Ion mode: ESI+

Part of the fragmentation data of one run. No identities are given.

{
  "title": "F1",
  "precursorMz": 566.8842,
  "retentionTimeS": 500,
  "peaks": [[200.951,8],[225.049,18],[225.070,10],[225.074,10],[225.080,10],[226.052,13],[226.952,100],[226.967,20],[226.972,17],[226.995,9],[232.910,7],[247.026,7],[267.103,8],[280.898,10],[280.910,8],[286.928,8],[288.920,12],[294.935,39],[294.963,14],[310.305,9],[327.012,8],[361.028,25],[362.028,7],[362.865,7],[362.929,79],[362.955,9],[362.971,9],[362.998,7],[371.233,14],[372.948,7],[430.818,7],[430.849,7],[430.913,32],[430.937,13],[432.855,12],[542.028,7]]
}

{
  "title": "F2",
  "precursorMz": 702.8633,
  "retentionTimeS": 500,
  "peaks": [[224.937,5],[226.951,100],[227.972,7],[228.975,4],[239.977,4],[242.919,4],[251.058,5],[255.903,7],[262.925,5],[288.922,6],[294.940,6],[307.945,5],[316.866,5],[316.958,4],[317.888,5],[336.923,7],[362.926,8],[379.907,7],[398.900,8],[400.893,4],[401.904,5],[430.841,6],[430.911,36],[450.903,4],[496.823,5],[498.832,13],[498.900,5],[506.895,10],[518.898,7],[522.914,5],[532.974,5],[550.841,4],[566.828,6],[566.892,13],[586.872,6],[611.384,5]]
}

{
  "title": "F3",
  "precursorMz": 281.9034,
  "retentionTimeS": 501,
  "peaks": [[198.029,14],[198.918,13],[201.050,12],[203.072,28],[205.018,16],[205.075,16],[208.883,14],[209.137,20],[212.984,11],[215.065,13],[219.055,16],[220.069,19],[220.937,14],[222.067,11],[223.108,13],[225.065,20],[227.144,15],[229.139,13],[238.048,12],[244.102,14],[247.243,14],[250.176,37],[250.200,16],[251.177,26],[252.187,20],[263.124,20],[264.140,13],[265.149,17],[265.256,17],[266.167,13],[279.098,48],[280.075,19],[280.098,100],[280.121,22],[280.149,11],[280.182,13]]
}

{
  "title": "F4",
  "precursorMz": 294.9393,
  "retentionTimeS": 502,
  "peaks": [[194.993,9],[201.126,12],[203.110,17],[213.924,10],[217.194,13],[219.810,10],[221.118,15],[221.194,13],[225.026,4],[225.055,51],[225.105,12],[226.911,9],[226.953,100],[228.054,13],[237.083,9],[244.904,8],[245.184,13],[250.106,7],[264.155,6],[273.150,10],[278.185,7],[287.351,4],[293.232,12]]
}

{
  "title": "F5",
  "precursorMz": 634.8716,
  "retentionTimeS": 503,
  "peaks": [[200.952,40],[204.913,8],[216.917,16],[216.927,12],[226.951,100],[226.969,15],[226.993,13],[242.922,11],[247.029,8],[255.893,8],[256.965,11],[267.948,9],[268.903,12],[306.907,8],[352.949,8],[362.927,84],[363.816,8],[363.929,12],[376.893,10],[387.986,10],[428.920,13],[430.298,10],[430.838,18],[430.906,26],[430.922,29],[431.925,10],[454.865,10],[498.834,20],[498.895,17],[498.908,15],[499.890,11],[515.822,9],[529.070,8],[543.169,9],[565.004,8],[588.309,8]]
}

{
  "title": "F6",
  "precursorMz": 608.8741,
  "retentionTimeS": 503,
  "peaks": [[198.954,8],[200.948,14],[200.979,13],[202.956,7],[216.924,10],[220.931,13],[225.053,16],[226.952,100],[258.961,15],[267.921,8],[284.994,7],[288.929,7],[330.824,10],[336.925,54],[336.964,9],[341.040,7],[362.932,8],[379.024,8],[401.978,6],[404.909,26],[405.944,7],[406.940,7],[424.902,10],[437.863,6],[460.054,7],[462.851,8],[472.896,13],[472.920,6],[472.939,9],[474.946,8],[486.815,6],[503.794,7],[503.839,8],[507.896,11],[540.022,7],[580.971,9]]
}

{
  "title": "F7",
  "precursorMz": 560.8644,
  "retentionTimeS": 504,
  "peaks": [[200.952,16],[211.105,12],[220.931,35],[225.052,16],[226.950,100],[226.966,18],[227.954,22],[266.029,10],[282.887,10],[288.925,81],[288.954,16],[300.894,13],[306.894,13],[354.810,15],[354.885,16],[356.912,14],[358.154,14],[361.019,14],[362.933,15],[409.921,10],[418.814,14],[419.989,13],[422.994,13],[424.887,29],[424.908,31],[426.784,10],[439.810,11],[447.979,16],[450.999,21],[454.886,12],[471.795,23],[485.861,13],[489.301,11],[492.994,13],[493.888,14],[530.905,11]]
}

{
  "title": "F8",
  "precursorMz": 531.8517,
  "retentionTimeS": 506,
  "peaks": [[194.937,19],[220.935,32],[225.058,25],[225.077,29],[226.056,64],[226.953,100],[226.971,33],[247.048,26],[254.907,22],[258.955,42],[260.009,20],[265.046,33],[283.008,20],[286.944,21],[288.917,45],[312.903,28],[314.933,35],[314.946,26],[318.790,27],[328.899,31],[329.213,43],[329.246,26],[331.219,20],[342.985,31],[350.888,19],[356.860,20],[366.981,39],[388.918,37],[394.848,31],[399.876,21],[400.960,19],[408.875,25],[456.875,20],[465.220,30],[466.825,21],[471.803,41]]
}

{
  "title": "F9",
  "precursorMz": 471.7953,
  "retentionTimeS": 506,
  "peaks": [[200.036,8],[200.952,100],[200.994,8],[201.958,8],[202.870,10],[208.872,9],[208.884,10],[214.110,7],[226.948,30],[231.982,8],[234.899,7],[245.115,7],[249.866,10],[257.245,14],[267.177,7],[268.038,8],[268.939,8],[274.921,8],[278.898,8],[284.189,7],[288.922,12],[294.922,18],[301.811,13],[307.961,8],[318.916,9],[327.017,11],[335.015,13],[336.923,13],[340.157,7],[350.991,8],[362.728,8],[366.997,8],[391.908,8],[426.221,8],[447.876,8],[469.330,24]]
}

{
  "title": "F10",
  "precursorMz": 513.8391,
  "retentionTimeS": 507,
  "peaks": [[198.953,20],[216.926,14],[223.889,13],[225.052,33],[226.953,100],[226.978,14],[227.165,13],[232.909,15],[241.933,16],[242.924,24],[243.939,31],[247.048,19],[267.928,31],[270.976,14],[271.894,14],[273.261,16],[281.911,23],[282.915,14],[286.270,18],[301.806,15],[304.881,17],[306.931,21],[307.894,14],[308.867,15],[309.010,13],[310.919,27],[318.783,15],[327.205,31],[328.207,31],[336.800,14],[388.947,15],[401.902,15],[417.928,14],[465.224,15],[471.851,16],[489.800,19]]
}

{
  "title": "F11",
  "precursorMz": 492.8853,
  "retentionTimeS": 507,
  "peaks": [[201.948,5],[216.912,5],[217.004,5],[217.930,5],[218.930,7],[220.938,10],[221.010,5],[221.146,5],[225.050,6],[226.956,28],[227.038,5],[234.922,6],[236.982,5],[268.294,5],[274.931,5],[283.176,9],[284.899,5],[287.001,5],[288.921,100],[288.940,17],[296.909,5],[308.811,5],[332.907,5],[354.928,5],[356.916,14],[358.177,5],[363.174,5],[365.085,5],[380.859,16],[387.870,5],[399.175,6],[402.114,6],[409.871,5],[422.871,9],[424.898,11],[461.408,6]]
}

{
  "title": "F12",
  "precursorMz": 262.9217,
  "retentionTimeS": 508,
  "peaks": [[197.076,22],[200.107,21],[201.022,50],[201.115,18],[202.152,25],[203.077,100],[206.876,8],[213.020,23],[222.866,18],[230.141,21],[231.034,19],[231.106,10],[238.961,25],[245.048,20],[245.119,16],[248.902,15],[249.119,22],[256.097,9]]
}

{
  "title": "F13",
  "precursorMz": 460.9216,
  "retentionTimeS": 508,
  "peaks": [[197.130,22],[198.956,90],[200.942,21],[203.111,24],[204.926,20],[212.920,20],[216.922,33],[218.917,39],[225.185,25],[226.954,100],[232.906,22],[235.944,23],[245.072,22],[247.033,24],[251.179,23],[252.997,25],[267.094,22],[268.981,22],[270.145,25],[281.270,23],[288.918,22],[288.967,21],[325.146,23],[327.103,27],[343.838,22],[343.906,30],[359.894,24],[364.315,37],[369.182,33],[387.125,34],[402.347,22],[411.903,25],[431.334,22],[445.249,22],[450.068,22],[457.150,21]]
}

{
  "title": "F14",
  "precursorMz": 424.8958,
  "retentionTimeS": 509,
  "peaks": [[199.183,5],[203.070,16],[204.074,7],[213.183,4],[220.934,42],[220.953,10],[226.953,15],[239.151,43],[240.155,7],[241.155,6],[243.132,4],[245.119,100],[245.146,15],[246.118,19],[250.937,5],[278.904,6],[286.915,4],[288.923,45],[289.921,5],[292.926,8],[300.881,4],[304.892,6],[305.031,7],[323.093,4],[331.933,5],[335.218,5],[338.933,5],[355.009,4],[356.913,7]]
}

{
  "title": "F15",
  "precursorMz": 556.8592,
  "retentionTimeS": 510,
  "peaks": [[200.963,6],[216.926,37],[220.925,7],[225.048,19],[226.951,100],[252.173,7],[288.005,7],[288.921,8],[300.947,10],[304.970,10],[306.893,6],[309.029,6],[334.806,9],[352.895,19],[352.914,8],[352.927,8],[353.910,14],[355.013,7],[356.901,9],[356.916,9],[356.996,7],[361.010,9],[362.910,7],[362.927,11],[366.937,11],[371.233,17],[372.223,8],[372.237,7],[418.876,10],[420.908,7],[422.013,7],[444.981,8],[482.921,9],[482.928,13],[521.376,8],[544.604,8]]
}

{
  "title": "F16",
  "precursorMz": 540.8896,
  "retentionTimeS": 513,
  "peaks": [[198.952,19],[200.954,96],[225.053,28],[226.958,61],[226.976,22],[228.959,12],[232.908,25],[240.891,10],[242.928,13],[256.911,10],[262.879,15],[267.101,18],[268.943,13],[270.979,15],[271.985,12],[288.919,25],[313.043,12],[316.794,16],[327.017,11],[327.195,34],[327.241,16],[334.912,13],[336.806,11],[336.927,100],[343.892,11],[346.873,14],[363.198,11],[379.021,15],[396.921,11],[404.911,24],[404.928,20],[406.947,14],[407.127,11],[416.892,19],[420.805,12],[472.884,14]]
}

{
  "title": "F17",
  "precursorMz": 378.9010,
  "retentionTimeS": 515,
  "peaks": [[195.122,52],[199.075,22],[204.085,26],[204.963,19],[208.881,62],[215.067,28],[226.059,20],[229.872,25],[232.979,22],[234.946,22],[236.895,20],[237.878,22],[240.907,33],[242.917,25],[243.020,44],[254.885,27],[255.974,22],[262.930,25],[266.979,21],[267.104,20],[267.264,20],[269.881,27],[279.921,27],[292.913,23],[294.931,28],[296.951,44],[321.942,37],[323.098,21],[323.910,28],[333.116,33],[335.092,23],[335.978,33],[336.928,44],[337.908,28],[337.976,100],[338.009,22]]
}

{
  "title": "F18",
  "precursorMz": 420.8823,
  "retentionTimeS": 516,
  "peaks": [[195.119,29],[213.022,20],[215.013,20],[216.924,74],[218.154,19],[218.918,23],[218.931,32],[220.928,30],[220.939,45],[225.055,30],[226.952,100],[226.979,34],[238.067,18],[239.141,25],[241.148,21],[250.939,21],[263.104,20],[267.094,18],[282.908,19],[287.935,18],[288.922,46],[300.979,22],[304.965,22],[306.028,20],[306.861,20],[320.010,20],[320.887,18],[335.150,20],[342.930,22],[352.918,18],[376.863,27],[387.321,20],[390.981,20],[399.083,23],[419.204,31],[419.350,22]]
}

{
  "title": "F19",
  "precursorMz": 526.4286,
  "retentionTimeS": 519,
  "peaks": [[198.957,85],[221.143,22],[225.012,12],[225.072,21],[225.911,16],[226.922,20],[226.950,78],[226.968,32],[227.055,14],[232.890,14],[232.906,14],[246.943,18],[255.902,13],[256.962,43],[277.983,12],[282.990,13],[284.955,23],[288.915,18],[320.933,13],[327.200,100],[334.933,19],[362.932,12],[383.018,19],[384.849,12],[388.935,16],[392.877,15],[409.828,14],[411.873,28],[420.941,13],[420.972,16],[432.046,13],[453.149,14],[460.849,14],[473.087,15],[517.412,13],[526.432,15]]
}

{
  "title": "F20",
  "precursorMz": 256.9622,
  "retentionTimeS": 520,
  "peaks": [[195.010,90],[198.122,32],[198.907,87],[198.957,58],[201.048,71],[210.148,87],[213.067,87],[216.112,35],[219.969,35],[224.079,77],[226.192,94],[228.105,97],[237.081,77],[238.117,58],[240.179,100],[255.137,68]]
}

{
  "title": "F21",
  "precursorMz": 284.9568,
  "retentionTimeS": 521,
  "peaks": [[196.859,16],[197.128,21],[215.939,37],[217.059,17],[220.075,33],[221.189,28],[225.052,26],[225.130,21],[225.215,28],[226.987,22],[227.155,25],[229.107,29],[234.221,26],[238.183,26],[239.934,17],[245.122,28],[251.182,100],[252.190,29],[253.872,24],[254.180,32],[255.859,30],[268.888,17]]
}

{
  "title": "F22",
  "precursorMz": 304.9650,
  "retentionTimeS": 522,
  "peaks": [[199.164,21],[201.035,28],[208.863,19],[210.939,24],[211.021,19],[215.148,20],[218.147,22],[218.873,14],[220.982,23],[222.935,25],[222.962,23],[224.877,13],[224.905,17],[224.932,19],[236.918,24],[244.068,24],[245.122,100],[245.143,17],[245.158,27],[245.916,22],[246.115,21],[246.166,22],[246.187,14],[246.298,16],[247.117,78],[259.254,26],[261.990,10],[265.987,25],[274.969,15],[275.920,15],[275.932,14],[286.142,35],[286.174,19],[303.225,21]]
}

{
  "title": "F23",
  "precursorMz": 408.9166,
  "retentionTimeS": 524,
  "peaks": [[195.120,100],[196.125,10],[200.963,11],[204.971,15],[205.079,11],[217.025,13],[217.819,12],[226.954,33],[243.161,10],[245.117,11],[245.242,15],[250.932,10],[254.898,10],[261.156,15],[272.945,46],[272.983,12],[273.130,10],[275.911,11],[291.914,16],[295.265,14],[308.195,10],[312.042,12],[312.940,19],[321.071,13],[326.904,10],[341.050,11],[348.932,12],[350.883,14],[351.157,10],[352.239,11],[356.817,10],[358.933,12],[359.206,10],[379.030,14],[386.135,12],[407.346,11]]
}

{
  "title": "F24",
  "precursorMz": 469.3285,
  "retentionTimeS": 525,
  "peaks": [[194.933,13],[200.955,61],[200.977,18],[214.935,15],[218.922,16],[220.935,21],[226.952,29],[245.117,67],[250.886,12],[256.018,17],[264.979,12],[265.011,25],[267.109,14],[269.864,18],[275.881,15],[283.179,100],[294.907,23],[294.920,34],[296.866,13],[305.918,12],[305.958,13],[330.935,13],[334.974,13],[336.930,28],[340.886,16],[352.061,13],[355.231,13],[371.970,14],[374.010,20],[388.998,13],[399.096,16],[413.262,12],[415.319,14],[423.841,12],[464.201,12],[469.334,94]]
}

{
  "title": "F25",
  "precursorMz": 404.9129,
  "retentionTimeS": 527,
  "peaks": [[195.125,61],[199.936,34],[200.955,100],[201.956,18],[204.985,16],[220.910,20],[220.935,33],[220.953,18],[223.122,16],[226.947,25],[227.075,21],[229.026,19],[231.914,18],[234.134,18],[235.939,20],[242.922,21],[266.954,20],[268.941,26],[270.178,19],[283.212,18],[286.889,20],[308.319,23],[320.835,17],[325.011,21],[333.956,18],[347.304,18],[354.911,17],[360.331,41],[360.359,18],[361.939,19],[362.011,18],[364.009,19],[367.032,18],[367.188,23],[372.268,20],[379.024,38]]
}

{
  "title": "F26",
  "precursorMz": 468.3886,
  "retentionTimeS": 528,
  "peaks": [[195.932,8],[197.881,9],[197.973,11],[201.191,7],[211.176,7],[211.208,8],[221.139,11],[226.948,20],[229.093,10],[239.149,12],[245.117,100],[246.124,13],[248.946,15],[251.191,7],[262.922,20],[263.126,7],[263.936,8],[265.908,11],[272.954,12],[283.157,7],[283.173,48],[283.201,11],[283.213,13],[287.917,7],[315.053,9],[318.899,8],[323.864,8],[331.930,7],[362.932,12],[380.865,8],[381.857,8],[386.869,9],[407.343,7],[421.971,8],[424.094,8],[451.951,7]]
}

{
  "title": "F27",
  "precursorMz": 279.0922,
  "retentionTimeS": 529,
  "peaks": [[194.993,5],[195.887,1],[199.028,2],[201.050,14],[201.062,3],[203.006,1],[203.073,5],[203.100,1],[205.011,2],[211.003,2],[211.094,2],[218.068,1],[219.053,12],[219.175,1],[220.055,2],[220.936,3],[226.070,2],[233.177,1],[236.036,2],[240.134,1],[240.212,1],[243.213,1],[250.171,3],[250.784,1],[253.767,1],[261.069,1],[265.086,1],[279.095,100]]
}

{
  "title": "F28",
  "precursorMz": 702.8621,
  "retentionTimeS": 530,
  "peaks": [[198.963,8],[200.952,9],[202.006,5],[210.979,5],[217.138,5],[225.053,11],[226.952,100],[226.975,8],[227.954,5],[242.928,7],[247.895,6],[288.918,13],[292.858,5],[302.932,6],[306.842,5],[362.859,6],[362.920,11],[362.939,17],[363.957,6],[391.196,5],[399.833,6],[430.849,6],[430.914,48],[430.946,11],[432.921,8],[435.848,5],[471.023,6],[475.126,6],[490.890,6],[498.897,17],[498.924,8],[544.958,6],[566.885,14],[630.848,5],[642.269,6],[700.339,7]]
}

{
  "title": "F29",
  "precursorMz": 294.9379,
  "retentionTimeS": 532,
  "peaks": [[198.907,12],[203.067,19],[209.124,26],[216.052,20],[218.118,31],[219.018,19],[219.100,17],[225.024,14],[225.045,25],[225.057,46],[226.886,19],[226.948,100],[226.961,74],[227.054,20],[227.959,25],[228.952,22],[234.085,19],[235.016,24],[243.172,15],[244.097,25],[250.132,20],[254.136,20],[254.722,10],[264.165,14],[288.263,14],[293.125,25],[293.238,20]]
}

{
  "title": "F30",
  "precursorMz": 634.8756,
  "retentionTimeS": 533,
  "peaks": [[198.959,6],[219.066,7],[220.934,9],[226.950,100],[226.967,16],[226.994,8],[242.919,10],[256.961,8],[268.952,8],[280.905,6],[288.915,7],[294.912,6],[294.941,15],[304.908,7],[306.963,6],[315.883,6],[340.926,6],[357.157,11],[362.928,43],[362.967,22],[363.923,8],[385.191,6],[398.827,13],[413.120,7],[413.275,6],[430.843,7],[430.911,70],[430.991,6],[434.958,10],[444.986,7],[462.879,6],[486.866,7],[498.848,7],[498.904,16],[578.875,6],[632.453,7]]
}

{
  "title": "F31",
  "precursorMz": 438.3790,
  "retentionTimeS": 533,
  "peaks": [[198.907,7],[200.959,13],[226.059,6],[228.160,7],[232.908,58],[234.931,6],[239.148,100],[239.181,7],[243.942,8],[254.910,9],[255.940,7],[274.908,6],[300.898,25],[303.892,7],[305.138,12],[308.902,6],[311.042,7],[314.907,6],[321.891,6],[321.927,10],[322.882,10],[332.935,7],[344.985,7],[350.976,7],[353.073,6],[360.333,7],[368.697,7],[379.021,6],[381.833,6],[386.896,7],[387.984,6],[391.066,7],[393.009,6],[403.226,8],[419.215,6],[426.834,6]]
}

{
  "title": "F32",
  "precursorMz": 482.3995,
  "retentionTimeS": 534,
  "peaks": [[195.125,6],[204.994,5],[211.110,6],[221.133,8],[225.911,5],[226.058,8],[226.948,37],[226.975,9],[249.124,6],[256.967,6],[266.906,6],[268.936,6],[273.925,7],[278.974,6],[282.890,6],[283.177,100],[284.179,10],[285.964,6],[288.923,7],[290.943,7],[301.141,7],[335.030,6],[345.888,7],[346.956,6],[357.850,6],[362.868,6],[371.955,6],[385.260,8],[388.017,9],[422.796,6],[440.269,6],[443.126,6],[462.318,6],[462.800,6],[464.402,6],[465.085,6]]
}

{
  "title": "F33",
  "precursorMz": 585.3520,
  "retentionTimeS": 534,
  "peaks": [[198.958,11],[200.950,12],[220.923,7],[226.894,9],[226.951,100],[226.986,11],[232.910,9],[234.960,7],[242.917,7],[246.948,21],[247.122,8],[262.920,10],[263.230,7],[266.919,8],[288.919,17],[312.989,7],[314.936,11],[327.012,11],[362.002,8],[362.927,8],[371.223,29],[372.236,8],[372.830,8],[382.919,12],[388.953,12],[398.907,12],[405.920,7],[424.898,21],[424.996,8],[441.876,7],[446.957,8],[452.871,10],[472.914,8],[492.886,7],[514.895,8],[585.359,8]]
}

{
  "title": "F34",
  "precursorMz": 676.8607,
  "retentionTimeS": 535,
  "peaks": [[198.954,21],[200.952,71],[203.006,11],[216.933,12],[225.081,13],[226.957,100],[226.976,23],[242.925,27],[267.056,11],[268.876,19],[270.975,10],[298.015,10],[308.967,11],[334.955,16],[336.932,15],[356.898,18],[392.874,13],[404.913,11],[407.024,21],[408.935,15],[424.907,17],[426.894,11],[439.197,13],[458.025,13],[470.120,12],[472.910,23],[494.909,13],[495.264,24],[519.349,16],[558.770,12],[561.895,12],[607.938,12],[608.866,21],[654.039,15],[663.459,23],[663.479,21]]
}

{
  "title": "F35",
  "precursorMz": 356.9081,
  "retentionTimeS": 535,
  "peaks": [[205.046,21],[217.971,22],[220.066,17],[220.933,100],[220.962,21],[221.121,20],[229.088,24],[230.913,16],[237.027,20],[239.975,21],[242.982,24],[244.916,21],[250.212,18],[251.947,17],[256.021,22],[257.129,23],[261.000,22],[264.982,14],[268.984,15],[269.009,20],[285.243,16],[286.990,21],[287.024,15],[288.159,19],[288.918,49],[295.154,21],[297.344,33],[317.217,20],[322.317,25],[326.176,17],[333.857,15],[334.867,23],[338.344,49],[339.350,19],[341.237,19],[343.350,20]]
}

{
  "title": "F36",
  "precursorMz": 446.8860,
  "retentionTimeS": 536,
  "peaks": [[200.958,42],[220.930,23],[224.129,27],[226.953,90],[235.944,23],[242.919,43],[243.943,100],[244.923,25],[245.118,50],[246.949,39],[253.894,20],[267.098,34],[271.024,22],[274.974,30],[293.044,22],[295.304,21],[296.967,22],[300.889,24],[304.132,33],[307.188,25],[308.187,21],[308.919,26],[315.937,23],[325.345,28],[327.172,25],[334.853,21],[345.119,22],[348.882,38],[349.876,21],[358.910,20],[376.908,24],[380.931,22],[392.851,22],[408.871,26],[420.878,23],[442.939,21]]
}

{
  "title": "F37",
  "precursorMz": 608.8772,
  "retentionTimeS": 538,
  "peaks": [[198.959,14],[199.988,7],[200.950,43],[226.954,100],[242.925,15],[267.100,14],[268.941,8],[312.919,7],[313.033,7],[324.906,10],[325.146,8],[327.016,12],[331.016,8],[334.946,8],[336.907,11],[336.928,62],[354.921,10],[362.925,10],[404.914,64],[407.022,17],[423.073,8],[430.910,10],[442.869,13],[447.006,8],[447.013,13],[447.902,10],[472.887,10],[473.906,11],[491.701,8],[511.887,8],[536.979,11],[540.891,11],[551.866,7],[562.823,9],[606.342,9],[606.458,8]]
}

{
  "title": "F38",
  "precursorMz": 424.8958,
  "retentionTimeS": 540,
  "peaks": [[201.104,4],[203.073,14],[218.918,10],[220.936,25],[225.068,4],[226.951,14],[239.156,18],[240.152,8],[245.121,100],[245.149,7],[246.117,13],[256.121,6],[288.921,60],[289.920,8],[294.179,4],[298.689,4],[300.894,5],[300.914,6],[331.930,4],[350.979,6],[355.008,6],[357.143,5],[361.310,4]]
}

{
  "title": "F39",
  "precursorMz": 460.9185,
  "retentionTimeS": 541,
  "peaks": [[198.958,100],[200.950,54],[207.103,18],[216.923,18],[217.011,21],[218.925,17],[220.935,21],[226.952,88],[232.911,18],[241.088,16],[242.927,18],[251.036,23],[256.957,32],[256.979,48],[257.994,17],[270.965,31],[307.014,17],[315.943,19],[316.188,17],[322.070,21],[322.878,38],[325.847,18],[326.951,42],[335.947,21],[336.938,18],[340.985,17],[341.248,18],[341.704,20],[363.311,23],[364.298,19],[364.921,17],[372.942,19],[392.845,19],[396.232,20],[399.359,23],[402.356,17]]
}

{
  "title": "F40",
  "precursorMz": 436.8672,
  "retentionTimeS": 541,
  "peaks": [[200.951,8],[220.932,5],[226.949,12],[232.905,27],[232.916,9],[239.040,5],[239.148,100],[240.151,8],[253.073,5],[254.892,9],[260.886,5],[269.901,5],[300.887,15],[300.898,13],[301.184,5],[301.213,7],[305.134,16],[305.203,6],[306.140,12],[309.026,6],[310.174,5],[314.937,5],[318.973,5],[319.203,5],[322.950,5],[323.149,13],[324.980,5],[337.869,5],[338.937,11],[350.922,6],[351.137,5],[367.985,8],[368.124,5],[377.128,6],[401.245,5],[431.130,5]]
}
